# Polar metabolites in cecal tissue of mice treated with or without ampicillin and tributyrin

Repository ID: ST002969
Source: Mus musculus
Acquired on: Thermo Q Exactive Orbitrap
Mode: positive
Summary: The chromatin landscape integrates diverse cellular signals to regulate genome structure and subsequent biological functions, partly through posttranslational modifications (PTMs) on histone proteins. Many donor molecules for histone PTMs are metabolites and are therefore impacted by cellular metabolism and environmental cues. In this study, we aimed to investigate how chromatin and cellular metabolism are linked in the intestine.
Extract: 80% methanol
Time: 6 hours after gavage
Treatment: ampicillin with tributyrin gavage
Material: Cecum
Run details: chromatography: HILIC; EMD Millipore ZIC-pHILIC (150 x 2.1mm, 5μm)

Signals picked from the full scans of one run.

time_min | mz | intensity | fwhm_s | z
11.45 | 219.098 | 4.9e5 | 19 | -
11.45 | 102.128 | 4.2e5 | 40 | -
11.45 | 143.082 | 4.1e5 | 19 | -
11.45 | 212.139 | 3.0e5 | 19 | 1
11.45 | 73.076 | 2.7e5 | 17 | -
11.45 | 85.076 | 2.6e5 | 15 | -
11.45 | 188.103 | 8.7e4 | 15 | -
11.45 | 186.076 | 6.0e4 | 8 | -
11.45 | 256.177 | 5.1e4 | 10 | -
11.48 | 112.087 | 2.2e5 | 33 | -
11.48 | 112.050 | 2.0e5 | 108 | -
11.48 | 137.046 | 1.9e5 | 8 | -
11.48 | 136.087 | 1.6e5 | 10 | -
11.48 | 101.071 | 1.3e5 | 31 | -
11.48 | 158.154 | 6.8e4 | 15 | -
11.48 | 168.065 | 6.1e4 | 10 | -
11.49 | 475.132 | 9.0e4 | 17 | 1
11.52 | 254.161 | 5.5e5 | 15 | 1
11.52 | 72.982 | 5.3e5 | 19 | -
11.52 | 102.102 | 4.3e5 | 12 | -
11.52 | 121.076 | 3.6e5 | 10 | -
11.52 | 103.086 | 2.5e5 | 25 | -
11.52 | 234.097 | 2.1e5 | 15 | -
11.52 | 160.097 | 1.8e5 | 27 | -
11.52 | 170.081 | 1.3e5 | 85 | -
11.52 | 158.118 | 1.3e5 | 101 | -
11.52 | 228.196 | 1.2e5 | 56 | -
11.52 | 118.122 | 7.6e4 | 93 | -
11.52 | 226.180 | 7.2e4 | 14 | -
11.52 | 369.213 | 6.9e4 | 13 | -
11.52 | 277.199 | 6.8e4 | 15 | -
11.52 | 279.686 | 6.6e4 | 8 | -
11.52 | 213.094 | 6.1e4 | 48 | -
11.52 | 126.066 | 5.7e4 | 15 | -
11.52 | 139.050 | 5.4e4 | 17 | -
11.55 | 134.081 | 6.5e5 | 19 | -
11.55 | 130.050 | 6.3e5 | 15 | -
11.55 | 164.074 | 3.5e5 | 12 | -
11.55 | 217.118 | 3.5e5 | 15 | -
11.55 | 147.047 | 2.9e5 | 13 | -
11.55 | 130.097 | 2.4e5 | 13 | -
11.55 | 233.113 | 1.4e5 | 23 | -
11.55 | 315.158 | 1.1e5 | 21 | -
11.55 | 84.044 | 1.0e5 | 54 | -
11.55 | 55.054 | 9.3e4 | 23 | -
11.55 | 101.060 | 7.0e4 | 17 | -
11.55 | 158.081 | 6.5e4 | 19 | -
11.55 | 265.131 | 5.0e4 | 12 | -
11.58 | 59.073 | 2.6e5 | 10 | -
11.58 | 58.064 | 1.6e5 | 17 | -
11.58 | 56.050 | 1.4e5 | 12 | -
11.58 | 62.982 | 1.0e5 | 6 | -
11.58 | 172.097 | 9.2e4 | 56 | -
11.58 | 85.028 | 8.2e4 | 23 | -
11.58 | 160.901 | 8.1e4 | 31 | -
11.58 | 220.118 | 7.4e4 | 8 | -
11.58 | 75.055 | 5.7e4 | 17 | -
11.61 | 163.110 | 4.3e5 | 15 | -
11.61 | 203.053 | 2.9e5 | 19 | -
11.61 | 102.091 | 2.2e5 | 37 | -
11.61 | 148.043 | 2.0e5 | 17 | -
11.61 | 161.130 | 1.8e5 | 15 | -
11.61 | 284.197 | 1.7e5 | 10 | -
11.61 | 139.098 | 1.7e5 | 70 | -
11.61 | 78.956 | 1.5e5 | 42 | -
11.61 | 178.107 | 1.2e5 | 21 | -
11.61 | 257.153 | 1.2e5 | 10 | -
11.61 | 191.164 | 1.2e5 | 19 | -
11.61 | 162.045 | 8.9e4 | 13 | -
11.61 | 232.040 | 8.1e4 | 10 | -
11.61 | 302.121 | 6.9e4 | 8 | -
11.64 | 76.076 | 3.5e5 | 13 | -
11.64 | 219.027 | 1.6e5 | 15 | -
11.64 | 71.060 | 1.3e5 | 10 | -
11.64 | 144.927 | 1.3e5 | 41 | -
11.64 | 202.228 | 1.2e5 | 15 | -
11.64 | 128.953 | 1.1e5 | 42 | -
11.64 | 55.054 | 8.6e4 | 6 | -
11.64 | 103.039 | 7.7e4 | 15 | -
11.68 | 120.102 | 3.7e5 | 17 | -
11.68 | 88.087 | 2.6e5 | 10 | -
11.68 | 60.058 | 2.3e5 | 10 | -
11.68 | 141.066 | 1.4e5 | 23 | -
11.68 | 270.148 | 1.2e5 | 6 | -
11.68 | 211.105 | 1.0e5 | 14 | -
11.68 | 99.044 | 7.9e4 | 10 | -
11.68 | 162.179 | 7.6e4 | 13 | -
11.71 | 89.071 | 3.1e5 | 12 | -
11.71 | 125.986 | 2.0e5 | 27 | -
11.71 | 59.073 | 2.0e5 | 8 | -
11.71 | 98.071 | 1.5e5 | 12 | -
11.71 | 208.039 | 1.2e5 | 19 | -
11.71 | 161.092 | 9.5e4 | 15 | -
11.71 | 94.929 | 9.0e4 | 35 | -
11.71 | 249.046 | 7.6e4 | 12 | -
11.71 | 145.097 | 7.3e4 | 35 | -
11.74 | 144.065 | 9.9e4 | 35 | -
11.74 | 126.091 | 7.0e4 | 12 | -
11.74 | 86.071 | 5.6e4 | 54 | -
11.74 | 227.043 | 5.2e4 | 15 | -
11.74 | 168.016 | 5.0e4 | 14 | -
11.77 | 151.035 | 5.8e5 | 27 | 1
11.77 | 262.129 | 2.0e5 | 25 | -
11.77 | 56.050 | 1.5e5 | 74 | -
11.77 | 227.079 | 1.4e5 | 19 | -
11.77 | 154.050 | 1.0e5 | 17 | -
11.77 | 138.066 | 7.3e4 | 35 | -
11.77 | 92.070 | 6.7e4 | 29 | -
11.77 | 171.077 | 6.1e4 | 17 | -
11.77 | 62.982 | 6.0e4 | 23 | -
11.77 | 57.034 | 5.4e4 | 14 | -
11.77 | 181.097 | 5.0e4 | 8 | -
11.80 | 167.013 | 6.2e5 | 31 | -
11.80 | 333.169 | 3.4e5 | 14 | -
11.80 | 172.060 | 1.3e5 | 23 | -
11.80 | 146.165 | 1.3e5 | 29 | -
11.80 | 89.034 | 1.2e5 | 19 | -
11.80 | 193.974 | 1.0e5 | 17 | -
11.80 | 203.015 | 9.3e4 | 23 | -
11.80 | 192.062 | 9.2e4 | 29 | -
11.80 | 160.043 | 6.6e4 | 56 | -
11.80 | 211.069 | 5.8e4 | 17 | -
11.80 | 62.060 | 5.4e4 | 33 | -
11.84 | 144.102 | 2.6e5 | 21 | -
11.84 | 267.109 | 2.1e5 | 12 | -
11.84 | 162.076 | 2.0e5 | 27 | -
11.84 | 148.060 | 1.4e5 | 15 | -
11.84 | 60.056 | 9.8e4 | 81 | -
11.84 | 96.044 | 9.7e4 | 102 | -
11.84 | 120.065 | 9.6e4 | 56 | -
11.84 | 218.989 | 9.6e4 | 23 | -
11.84 | 106.050 | 9.2e4 | 14 | -
11.84 | 192.123 | 9.1e4 | 19 | -
11.84 | 123.078 | 8.0e4 | 14 | -
11.84 | 208.060 | 7.2e4 | 17 | -
11.84 | 305.134 | 6.5e4 | 17 | -
11.84 | 357.213 | 5.5e4 | 12 | -
11.84 | 105.066 | 5.2e4 | 17 | -
11.90 | 86.096 | 3.4e5 | 27 | 1
11.90 | 156.066 | 1.2e5 | 29 | -
11.90 | 220.082 | 5.0e4 | 17 | -
11.93 | 167.048 | 3.7e5 | 17 | -
11.93 | 188.139 | 6.4e4 | 21 | -
11.93 | 260.074 | 6.1e4 | 17 | -
11.93 | 191.055 | 6.1e4 | 10 | -
11.93 | 105.067 | 5.0e4 | 21 | -
11.97 | 129.066 | 3.6e5 | 19 | -
11.97 | 276.196 | 2.9e5 | 60 | 1
11.97 | 156.102 | 1.4e5 | 101 | -
11.97 | 198.076 | 1.3e5 | 17 | -
11.97 | 226.180 | 6.9e4 | 31 | -
11.97 | 205.004 | 6.0e4 | 14 | -
11.97 | 219.134 | 6.0e4 | 19 | -
11.97 | 261.121 | 5.0e4 | 19 | -
12.00 | 206.102 | 3.1e5 | 19 | -
12.00 | 338.342 | 8.3e4 | 25 | -
12.00 | 170.970 | 6.4e4 | 8 | -
12.00 | 190.119 | 6.2e4 | 14 | -
12.03 | 131.118 | 3.0e5 | 15 | -
12.03 | 101.079 | 1.1e5 | 19 | -
12.03 | 158.081 | 7.7e4 | 33 | -
12.03 | 115.123 | 6.4e4 | 72 | -
12.06 | 114.091 | 3.6e5 | 112 | -
12.06 | 315.158 | 1.1e5 | 27 | -
12.06 | 227.114 | 9.4e4 | 19 | -
12.06 | 246.095 | 9.2e4 | 15 | -
12.06 | 232.040 | 9.0e4 | 33 | -
12.06 | 156.065 | 7.4e4 | 6 | -
12.06 | 158.154 | 7.2e4 | 72 | -
12.06 | 82.065 | 6.7e4 | 14 | -
12.06 | 101.107 | 6.0e4 | 64 | -
12.06 | 129.139 | 5.7e4 | 66 | -
12.06 | 397.165 | 5.6e4 | 14 | -
12.06 | 165.076 | 5.6e4 | 12 | -
12.06 | 97.076 | 5.4e4 | 74 | -
12.06 | 105.067 | 5.2e4 | 15 | -
12.06 | 109.101 | 5.1e4 | 54 | -
12.06 | 262.069 | 5.1e4 | 12 | -
12.07 | 548.268 | 6.9e4 | 15 | 1
12.07 | 825.174 | 5.7e4 | 23 | 2
12.09 | 221.042 | 4.7e5 | 17 | -
12.09 | 131.081 | 3.2e5 | 15 | -
12.09 | 201.087 | 2.1e5 | 15 | -
12.09 | 129.055 | 8.7e4 | 15 | -
12.09 | 195.123 | 7.4e4 | 76 | -
12.09 | 270.181 | 6.8e4 | 12 | -
12.09 | 230.113 | 6.2e4 | 15 | -
12.09 | 117.054 | 5.8e4 | 74 | -
12.09 | 254.114 | 5.8e4 | 14 | -
12.09 | 119.016 | 5.5e4 | 31 | -
12.09 | 110.060 | 5.3e4 | 29 | -
12.09 | 227.064 | 5.3e4 | 14 | -
12.09 | 187.071 | 5.2e4 | 15 | -
12.09 | 278.223 | 5.0e4 | 29 | -
12.10 | 449.063 | 5.4e4 | 15 | 1
12.13 | 174.085 | 1.9e5 | 12 | -
12.13 | 191.105 | 1.7e5 | 12 | -
12.13 | 123.044 | 1.6e5 | 14 | -
12.13 | 218.114 | 1.5e5 | 17 | -
12.13 | 124.087 | 1.5e5 | 73 | -
